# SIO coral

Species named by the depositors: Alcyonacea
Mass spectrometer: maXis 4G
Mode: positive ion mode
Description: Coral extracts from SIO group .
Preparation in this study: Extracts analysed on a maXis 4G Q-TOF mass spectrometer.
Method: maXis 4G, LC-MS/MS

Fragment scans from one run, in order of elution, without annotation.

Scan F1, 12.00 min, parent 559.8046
+++ (above 50% of base peak) at m/z 559.805.
+ (below 10%) at m/z 515.602.

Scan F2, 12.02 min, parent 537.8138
+++ (above 50% of base peak) at m/z 537.815.
++ (10-50%) at m/z 495.142 / 519.794.

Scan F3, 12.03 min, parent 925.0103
+++ (above 50% of base peak) at m/z 625.545 / 626.551 / 627.548 / 922.006 / 923.009.
++ (10-50%) at m/z 567.489 / 583.510 / 593.501 / 595.505 / 628.549 / 642.554 / 643.562 / 644.560 / 645.562 / 646.572 / 904.000 / 922.489 / 925.008.

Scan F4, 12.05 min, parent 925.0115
+++ (above 50% of base peak) at m/z 625.546 / 626.550 / 627.545 / 922.005.
++ (10-50%) at m/z 537.479 / 565.492 / 583.513 / 593.500 / 594.505 / 595.504 / 628.548 / 642.558 / 643.566 / 644.563 / 645.566 / 922.495 / 923.012 / 925.010.

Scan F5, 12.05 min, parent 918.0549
+++ (above 50% of base peak) at m/z 625.546.
++ (10-50%) at m/z 565.489 / 583.502 / 593.501 / 626.548 / 642.559 / 643.567 / 644.568 / 903.990 / 918.055.
+ (below 10%) at m/z 519.470 / 549.486 / 550.510 / 566.499 / 607.580 / 625.458 / 639.610 / 906.011.

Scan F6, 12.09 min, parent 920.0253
+++ (above 50% of base peak) at m/z 591.558.
++ (10-50%) at m/z 477.501 / 503.494 / 531.506 / 532.514 / 551.540 / 559.509 / 592.565 / 625.538 / 626.538 / 659.623 / 660.625 / 677.641 / 920.026.
+ (below 10%) at m/z 476.495 / 504.502 / 593.570 / 643.558.

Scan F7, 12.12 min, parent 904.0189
+++ (above 50% of base peak) at m/z 885.999 / 904.020.
++ (10-50%) at m/z 531.506 / 560.527 / 825.951 / 826.954 / 853.951 / 854.968 / 887.004 / 888.017 / 901.995.
+ (below 10%) at m/z 473.467 / 515.490 / 532.510 / 591.563 / 810.946 / 825.884 / 851.928.

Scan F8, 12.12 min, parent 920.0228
+++ (above 50% of base peak) at m/z 591.560 / 920.019.
++ (10-50%) at m/z 477.500 / 503.494 / 504.503 / 531.503 / 551.547 / 552.552 / 559.514 / 592.564 / 625.535 / 627.537 / 643.552 / 659.621 / 677.637 / 678.645 / 832.974 / 918.053.

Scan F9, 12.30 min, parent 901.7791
+++ (above 50% of base peak) at m/z 591.412 / 883.761 / 901.778.
++ (10-50%) at m/z 476.381 / 531.374 / 559.382 / 592.419 / 608.584 / 823.728 / 824.736 / 825.730 / 851.731 / 852.736 / 853.742 / 884.763 / 885.772 / 886.779.
+ (below 10%) at m/z 593.424.

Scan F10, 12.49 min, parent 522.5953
+++ (above 50% of base peak) at m/z 522.596.
+ (below 10%) at m/z 270.314.

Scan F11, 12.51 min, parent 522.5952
+++ (above 50% of base peak) at m/z 522.596.
+ (below 10%) at m/z 254.278 / 270.314.
